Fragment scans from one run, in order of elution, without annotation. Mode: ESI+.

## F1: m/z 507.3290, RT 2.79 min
251.1642 | 100 / 135.0793 | 68 / 209.1173 | 38 / 73.0657 | 27 / 173.0974 | 18 / 91.0528 | 17 / 191.1062 | 15 / 231.1372 | 9 / 343.1344 | 8 / 281.1692 | 6 / 107.0867 | 5 / 79.0550 | 4 / 213.1226 | 4 / 445.0598 | 4

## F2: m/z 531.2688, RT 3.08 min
91.0544 | 100 / 179.1272 | 90 / 93.0686 | 79 / 295.1978 | 78 / 515.3457 | 60 / 339.2037 | 38 / 514.3766 | 33 / 513.3008 | 25 / 448.9485 | 24 / 514.3337 | 24 / 373.2375 | 18 / 363.8451 | 17 / 424.1585 | 10 / 303.2363 | 10

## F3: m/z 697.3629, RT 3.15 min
371.1646 | 100 / 80.9518 | 13 / 133.0849 | 12 / 531.0950 | 9 / 372.1656 | 8 / 91.0513 | 7 / 511.2225 | 7 / 311.1478 | 6 / 349.2578 | 5

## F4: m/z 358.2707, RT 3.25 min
133.0835 | 100 / 342.0131 | 77 / 276.0573 | 75 / 113.0590 | 65 / 341.0134 | 51 / 241.2699 | 31 / 301.3031 | 21

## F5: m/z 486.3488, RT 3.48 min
149.0586 | 100 / 91.0529 | 100 / 229.0809 | 67 / 281.1407 | 62 / 135.0783 | 60 / 426.2258 | 58 / 469.3805 | 34 / 230.0868 | 34 / 60.0650 | 29 / 71.1022 | 21 / 469.3152 | 7

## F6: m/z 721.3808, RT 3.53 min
721.3716 | 100 / 177.1152 | 18 / 680.3233 | 17 / 224.1373 | 9 / 368.8903 | 8 / 635.8924 | 4

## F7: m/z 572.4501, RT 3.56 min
89.0610 | 100 / 71.0874 | 44 / 133.0873 | 41 / 90.0649 | 34 / 87.0427 | 31 / 241.1531 | 22 / 151.0948 | 20 / 221.1417 | 17 / 178.1118 | 16 / 177.1123 | 13 / 365.2808 | 11 / 269.0068 | 10 / 184.0756 | 10 / 372.2276 | 9 / 311.1856 | 7 / 283.2657 | 7 / 223.1526 | 6 / 131.0660 | 6 / 216.2028 | 6 / 140.0699 | 5 / 406.1462 | 5 / 215.1263 | 4

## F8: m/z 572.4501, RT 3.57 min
89.0611 | 100 / 572.4470 | 89 / 177.1109 | 46 / 135.0902 | 23 / 133.0838 | 20 / 239.1483 | 19 / 205.1431 | 19 / 498.3389 | 18 / 326.9687 | 14 / 113.0608 | 14 / 491.1958 | 13 / 415.2540 | 12 / 490.2032 | 9 / 415.0344 | 9 / 373.2325 | 9 / 421.2747 | 8

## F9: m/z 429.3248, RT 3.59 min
429.3204 | 100 / 100.1105 | 14 / 89.0626 | 13 / 297.0950 | 13 / 341.0176 | 10 / 72.0881 | 10 / 166.1275 | 9 / 91.0547 | 9 / 148.0628 | 8 / 123.0317 | 8 / 264.9504 | 6 / 73.0475 | 4 / 97.9824 | 4

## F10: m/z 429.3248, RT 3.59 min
429.3212 | 100 / 341.0185 | 11 / 283.2605 | 9 / 91.0557 | 5

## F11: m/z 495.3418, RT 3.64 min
104.1074 | 100 / 184.0738 | 82 / 478.3296 | 21 / 313.2738 | 10 / 60.0830 | 9 / 129.0641 | 5

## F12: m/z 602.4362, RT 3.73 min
191.1064 | 100 / 449.2935 | 73 / 283.2597 | 61 / 523.9471 | 39 / 213.1449 | 38 / 517.8365 | 34 / 193.0850 | 23 / 372.2102 | 17

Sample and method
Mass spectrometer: 6560 Q-TOF LC/MS
Study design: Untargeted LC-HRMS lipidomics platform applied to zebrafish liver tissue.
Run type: pooled QC
Study: Lipidomics of zebrafish liver tissues
